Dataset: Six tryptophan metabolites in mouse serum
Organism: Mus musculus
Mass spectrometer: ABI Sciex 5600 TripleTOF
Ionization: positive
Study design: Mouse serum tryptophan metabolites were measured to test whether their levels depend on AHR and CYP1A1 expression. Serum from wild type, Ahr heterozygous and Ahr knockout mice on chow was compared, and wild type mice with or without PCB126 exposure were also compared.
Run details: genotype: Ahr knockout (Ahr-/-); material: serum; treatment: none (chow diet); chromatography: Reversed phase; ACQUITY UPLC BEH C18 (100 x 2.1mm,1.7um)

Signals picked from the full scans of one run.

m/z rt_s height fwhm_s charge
812.7733 984 1.0e3 28 -
789.6781 984 8.3e2 18 -
718.5800 984 7.9e2 28 -
402.7748 984 7.8e2 31 -
706.5884 987 1.4e3 49 -
806.0553 987 1.4e3 23 -
691.5636 987 1.3e3 36 -
407.8464 987 1.1e3 73 -
337.2799 987 1.1e3 31 -
844.5838 987 9.9e2 21 -
367.3323 987 6.9e2 13 -
714.5381 987 5.1e2 26 -
418.2505 987 4.5e2 39 -
742.5712 989 9.2e2 23 -
801.5466 989 9.1e2 28 -
862.5063 989 9.0e2 80 -
888.6389 989 8.9e2 26 -
792.5357 989 5.7e2 16 -
384.3693 992 1.2e3 47 -
385.3390 992 1.0e3 21 -
421.7462 992 9.8e2 21 -
309.2797 992 8.4e2 21 -
401.2623 992 7.7e2 16 -
353.3012 992 7.2e2 28 -
817.0468 992 7.0e2 67 -
906.4725 992 6.6e2 16 -
367.3351 995 1.1e3 49 -
617.5153 995 8.8e2 18 -
819.5890 995 7.9e2 44 -
124.0864 995 6.8e2 186 -
768.5439 995 6.1e2 16 -
755.5318 995 6.0e2 26 -
796.5159 995 5.9e2 16 -
815.5211 995 4.9e2 13 -
849.5646 995 4.4e2 13 -
890.7579 997 1.1e3 44 -
827.5695 997 1.0e3 13 -
852.6048 997 8.4e2 18 -
391.2828 997 6.4e2 31 -
250.1776 997 4.3e2 52 -
768.5725 1000 1.1e3 36 -
741.5538 1000 7.8e2 16 -
835.5367 1000 7.2e2 41 -
351.2875 1002 1.1e3 16 -
309.1301 1002 9.1e2 67 -
907.5655 1002 7.1e2 70 -
776.5130 1002 6.9e2 13 -
824.5371 1002 6.8e2 26 -
639.4942 1002 6.7e2 21 -
685.4319 1002 6.6e2 18 -
930.5678 1002 6.2e2 21 -
435.8096 1002 5.6e2 34 -
560.3661 1005 1.0e3 16 -
399.3432 1005 8.7e2 47 -
823.0262 1005 7.2e2 31 -
815.5613 1005 7.1e2 26 -
678.4684 1005 6.6e2 41 -
733.6083 1005 6.4e2 41 -
837.0423 1005 5.6e2 18 -
740.5298 1008 1.3e3 23 -
835.5957 1008 1.2e3 26 -
857.5760 1008 9.5e2 26 -
867.6347 1008 8.8e2 34 -
802.5915 1008 8.2e2 26 -
600.5040 1008 8.1e2 39 -
443.7574 1008 5.0e2 16 -
906.5710 1010 1.3e3 36 -
357.2993 1010 1.2e3 54 -
820.5267 1010 1.0e3 41 -
825.5320 1010 7.5e2 21 -
143.9575 1010 4.0e2 34 -
792.5489 1013 1.4e3 21 -
764.6074 1013 1.3e3 23 -
793.5833 1013 1.3e3 16 -
531.3888 1013 1.3e3 23 -
526.4301 1013 1.1e3 8 -
827.6014 1013 1.0e3 28 -
840.6428 1013 8.8e2 21 -
820.6138 1013 8.3e2 36 -
794.0682 1013 7.6e2 21 -
575.4118 1013 7.1e2 21 -
864.6435 1013 7.1e2 41 -
824.0319 1013 7.0e2 23 -
816.6387 1015 1.2e3 78 -
813.6142 1015 1.2e3 23 -
771.6090 1015 1.1e3 18 -
836.0358 1015 7.9e2 16 -
402.7715 1015 7.1e2 31 -
804.0595 1015 5.6e2 60 -
748.5207 1015 5.4e2 41 -
874.5853 1015 4.3e2 16 -
717.5837 1018 1.4e3 65 1
811.0323 1018 1.3e3 18 -
746.5592 1018 1.3e3 62 1
769.5915 1018 1.1e3 21 -
905.4755 1018 1.0e3 67 -
482.4052 1018 9.6e2 21 -
816.6900 1018 8.2e2 39 -
776.5787 1018 7.7e2 21 -
664.4575 1018 7.2e2 31 -
874.5482 1018 6.9e2 23 -
869.5317 1018 6.7e2 34 -
813.0390 1018 6.2e2 23 -
421.3513 1018 5.7e2 16 -
326.3051 1018 5.3e2 10 -
413.7827 1018 4.6e2 28 -
860.5238 1018 4.3e2 26 -
702.4649 1021 1.3e3 21 -
772.5478 1021 1.1e3 28 -
840.5679 1021 9.9e2 18 -
825.5801 1021 9.3e2 23 -
761.5787 1021 9.2e2 16 -
782.4663 1021 8.2e2 28 -
765.5203 1021 8.1e2 41 -
341.3047 1021 7.5e2 28 -
791.6143 1021 7.3e2 26 -
812.7684 1021 5.5e2 26 -
357.8003 1021 5.5e2 28 -
892.5766 1021 5.3e2 18 -
568.3395 1021 3.5e2 23 -
336.3250 1023 1.1e3 18 -
826.5930 1023 9.5e2 21 -
122.0956 1023 9.2e2 189 -
377.3254 1026 8.8e2 18 -
488.3616 1026 6.8e2 13 -
359.3163 1028 8.4e2 26 -
421.2439 1028 8.4e2 34 -
432.7460 1028 3.9e2 13 -
799.5608 1033 1.0e3 10 -
780.0697 1033 7.6e2 13 -
403.3128 1033 6.4e2 41 -
835.5287 1033 6.4e2 18 -
467.3694 1033 3.5e2 16 -
872.5546 1036 1.4e3 21 -
772.5574 1036 1.4e3 13 -
441.2085 1036 6.9e2 31 -
391.2815 1036 6.9e2 34 -
907.5751 1036 6.5e2 23 -
721.5768 1036 6.3e2 31 -
888.5512 1036 5.3e2 18 -
836.5430 1036 4.9e2 23 -
435.8110 1036 3.7e2 16 -
266.1714 1036 3.0e2 28 -
663.4498 1039 9.5e2 67 -
823.5331 1039 8.2e2 41 -
820.6000 1039 8.0e2 23 -
846.6301 1039 7.2e2 62 -
685.4309 1039 6.8e2 10 -
821.5322 1039 6.7e2 36 -
383.3312 1039 4.4e2 18 -
816.5506 1041 1.4e3 39 -
838.5584 1041 1.4e3 34 -
842.5694 1041 1.3e3 13 -
732.6054 1041 1.3e3 28 1
753.5806 1041 1.2e3 21 -
741.5238 1041 1.2e3 60 -
874.5747 1041 1.2e3 62 1
803.6005 1041 1.1e3 16 -
776.5227 1041 1.1e3 10 1
871.5467 1041 9.7e2 16 -
773.5498 1041 9.1e2 36 -
824.6525 1041 8.7e2 28 1
772.6128 1041 7.8e2 83 -
797.5924 1041 7.5e2 18 -
213.1092 1041 7.2e2 28 -
379.2434 1041 6.9e2 39 -
910.5310 1041 4.6e2 31 -
326.1541 1044 9.6e2 10 -
888.6443 1044 9.1e2 23 -
577.5157 1044 8.5e2 34 -
338.3408 1044 7.6e2 36 -
894.5559 1044 6.3e2 23 -
722.5451 1044 6.0e2 21 -
906.4795 1044 5.3e2 34 -
896.5749 1044 4.9e2 31 -
800.5293 1044 3.5e2 23 -
755.5378 1046 1.4e3 26 -
817.5593 1046 1.3e3 47 -
728.4810 1046 1.3e3 10 -
313.1460 1046 1.2e3 10 -
816.6957 1046 1.2e3 18 -
781.0629 1046 1.1e3 21 -
687.5508 1046 1.0e3 16 1
718.5610 1046 8.9e2 16 -
762.5071 1046 7.9e2 44 -
682.5980 1046 6.4e2 18 -
930.5693 1046 6.1e2 23 -
487.3633 1046 5.2e2 21 -
748.5235 1046 4.8e2 23 -
841.5703 1046 4.3e2 16 -
787.5967 1049 1.0e3 80 -
309.1318 1049 9.1e2 80 -
876.5902 1049 7.5e2 23 -
776.5620 1049 6.8e2 16 -
849.6507 1049 6.3e2 28 -
755.5791 1049 5.7e2 36 -
564.3977 1049 4.6e2 18 -
335.1228 1049 4.6e2 39 -
730.5394 1052 9.1e2 28 -
868.5278 1052 7.3e2 49 -
420.7455 1054 5.7e2 23 -
738.4939 1054 4.4e2 23 -
765.5531 1057 9.8e2 23 -
826.5876 1057 7.1e2 18 -
806.0584 1057 5.3e2 13 -
822.5980 1057 5.2e2 47 -
548.2989 1059 9.2e2 13 -
788.5489 1059 7.6e2 13 -
768.5749 1059 6.6e2 28 -
845.5291 1059 5.3e2 34 -
407.7427 1059 3.0e2 16 -
269.2263 1062 1.4e3 13 -
864.5570 1062 6.9e2 39 -
309.1293 1062 6.1e2 23 -
444.7580 1062 5.1e2 47 -
504.3430 1062 5.1e2 70 -
731.5410 1062 4.7e2 23 -
798.5265 1062 3.9e2 16 -
889.5546 1062 3.8e2 16 -
493.3856 1062 3.7e2 18 -
824.5655 1065 8.3e2 28 -
791.6169 1065 6.6e2 41 -
793.5827 1067 1.3e3 65 -
820.5825 1067 6.3e2 16 -
403.2773 1067 3.5e2 21 -
824.6449 1070 7.6e2 36 -
413.2654 1070 7.1e2 39 -
522.3553 1070 4.6e2 21 -
457.3077 1072 3.5e2 23 -
744.4839 1072 3.2e2 16 -
639.4938 1075 9.3e2 67 -
552.3997 1077 8.4e2 23 -
748.5172 1077 6.2e2 21 -
756.1547 1077 6.2e2 13 -
853.6503 1077 4.0e2 21 -
752.5581 1077 4.0e2 34 -
816.6313 1080 1.0e3 28 -
826.5867 1080 7.8e2 13 -
927.7241 1080 5.9e2 18 -
875.5824 1080 5.2e2 23 -
243.8844 1080 3.4e2 31 -
432.7478 1083 9.0e2 31 -
708.5094 1083 7.5e2 39 -
893.5954 1083 6.7e2 54 -
407.7486 1083 5.6e2 21 -
406.7424 1083 4.2e2 21 -
381.3503 1083 4.0e2 36 -
217.1044 1083 3.4e2 49 -
469.1850 1083 2.9e2 26 -
823.5582 1085 1.3e3 47 -
391.2821 1085 6.3e2 52 -
789.5594 1085 6.1e2 49 -
397.7548 1085 3.7e2 34 -
842.5853 1088 7.0e2 23 -
858.5863 1088 6.7e2 23 -
446.3693 1088 6.6e2 39 -
734.5587 1088 6.2e2 23 -
686.4380 1088 5.3e2 31 -
826.6437 1088 5.0e2 18 -
816.6401 1090 9.9e2 21 -
850.5831 1090 9.8e2 65 1
892.5869 1090 7.7e2 44 -
664.4549 1090 7.0e2 44 -
787.6117 1090 6.9e2 26 -
352.1697 1090 6.8e2 16 -
878.5380 1090 5.9e2 49 -
840.5722 1093 1.4e3 23 -
246.2291 1093 1.3e3 10 -
870.6003 1093 1.2e3 31 1
907.5649 1093 1.2e3 23 -
803.5405 1093 1.2e3 31 -
687.5537 1093 1.1e3 31 -
788.5394 1093 1.1e3 26 -
185.1522 1093 1.1e3 10 -
791.6255 1093 1.0e3 26 -
776.5706 1093 9.7e2 44 -
193.1578 1093 9.5e2 10 -
738.5391 1093 7.9e2 13 -
385.3372 1093 6.7e2 21 -
791.6827 1093 6.1e2 18 -
640.5828 1093 5.3e2 28 -
882.4764 1093 4.5e2 21 -
799.5610 1096 1.4e3 16 -
225.1849 1096 1.3e3 10 -
834.5272 1096 1.3e3 28 -
704.5625 1096 1.2e3 16 -
876.5445 1096 1.2e3 34 -
897.5473 1096 1.1e3 16 -
896.5514 1096 1.1e3 21 -
769.5947 1096 9.9e2 28 -
851.5991 1096 9.6e2 23 -
918.0904 1096 9.2e2 36 -
615.4011 1096 9.1e2 13 -
250.1779 1096 7.6e2 41 -
929.4743 1096 6.6e2 36 -
458.2233 1096 6.0e2 16 -
875.5963 1096 5.6e2 28 -
941.7001 1096 5.5e2 60 -
313.2734 1098 1.4e3 16 -
445.3663 1098 1.3e3 54 -
780.0683 1098 7.8e2 28 1
60.0441 1098 5.7e2 150 -
796.5752 1101 1.4e3 23 1
925.7066 1101 8.3e2 18 -
836.9000 1101 5.1e2 34 -
835.6507 1103 9.1e2 18 -
880.4661 1103 8.9e2 21 -
906.5682 1103 7.4e2 70 -
840.2762 1106 1.3e3 26 -
501.3750 1106 1.1e3 28 1
426.9972 1106 8.5e2 23 -
789.5393 1106 7.2e2 23 -
383.3353 1106 6.6e2 10 -
806.0077 1106 6.2e2 23 -
804.0091 1109 1.3e3 10 -
864.5761 1109 1.1e3 28 -
820.5867 1109 8.7e2 34 -
802.5828 1109 7.1e2 21 -
397.1833 1109 7.1e2 67 -
353.1571 1109 6.9e2 70 -
888.5686 1109 6.4e2 26 -
709.5180 1109 4.5e2 13 -
398.8415 1109 4.1e2 34 -
839.5426 1111 1.2e3 13 -
800.5670 1111 1.2e3 26 -
435.7699 1111 6.8e2 52 -
600.5051 1111 4.9e2 23 -
816.6325 1114 1.1e3 44 -
804.9991 1114 1.1e3 36 -
852.5385 1114 8.7e2 18 -
847.5275 1114 8.1e2 21 -
408.2470 1114 7.6e2 16 -
452.3965 1114 6.6e2 21 -
664.4537 1114 6.3e2 13 -
896.5325 1114 6.3e2 21 -
143.9575 1114 4.3e2 26 -
506.3605 1114 3.0e2 18 -
774.5579 1116 1.3e3 31 -
764.5539 1116 1.2e3 57 -
369.2962 1116 6.9e2 16 -
765.5149 1116 6.3e2 18 -
762.5054 1116 5.8e2 31 -
885.4984 1116 4.5e2 18 -
852.5879 1119 1.2e3 39 -
385.1668 1119 1.0e3 36 1
433.2490 1119 9.6e2 39 -
805.0109 1119 8.5e2 18 -
816.6891 1119 7.8e2 36 -
754.5404 1119 6.8e2 10 -
430.7466 1119 6.0e2 26 -
841.3358 1122 1.4e3 41 -
880.4774 1122 1.2e3 60 -
504.3428 1122 1.1e3 26 -
413.3251 1122 1.0e3 13 -
796.5187 1122 9.8e2 47 -
717.5626 1122 9.6e2 96 -
786.5185 1122 8.4e2 28 2
824.5281 1122 7.0e2 21 -
419.7463 1122 7.0e2 39 -
848.6421 1122 6.0e2 31 -
838.1617 1122 4.9e2 16 -
884.4875 1122 4.8e2 23 -
768.5677 1124 1.1e3 60 -
432.2460 1124 1.0e3 26 -
840.6399 1124 8.0e2 44 -
765.5600 1124 6.9e2 28 -
391.2815 1124 6.7e2 47 -
743.5838 1124 5.7e2 47 -
406.7455 1124 5.1e2 47 -
893.5934 1124 4.7e2 18 -
835.0292 1127 9.8e2 21 2
814.5419 1127 9.1e2 31 -
874.5775 1127 8.9e2 21 -
816.8182 1127 8.3e2 28 -
872.5697 1127 7.5e2 21 -
906.5641 1127 7.4e2 26 -
320.1634 1127 3.5e2 28 -
799.5671 1129 1.4e3 34 -
817.5514 1129 1.4e3 13 -
812.0307 1129 1.2e3 36 -
810.5376 1129 1.1e3 16 -
782.6329 1129 8.4e2 13 -
805.6073 1129 8.3e2 16 -
745.5704 1129 7.0e2 23 -
870.5463 1129 6.5e2 31 -
816.5698 1132 1.3e3 16 -
839.5592 1132 1.0e3 10 -
840.9485 1132 8.2e2 41 -
816.8262 1132 7.3e2 28 -
829.0434 1132 7.1e2 36 -
775.5670 1132 6.8e2 65 -
790.6805 1132 5.6e2 21 -
882.4919 1132 4.2e2 26 -
803.9999 1134 1.3e3 44 -
841.5751 1134 1.1e3 49 -
836.0290 1134 1.0e3 36 2
840.5826 1134 1.0e3 23 -
876.5520 1134 9.9e2 18 -
848.0341 1134 8.6e2 16 -
929.4775 1134 8.4e2 44 -
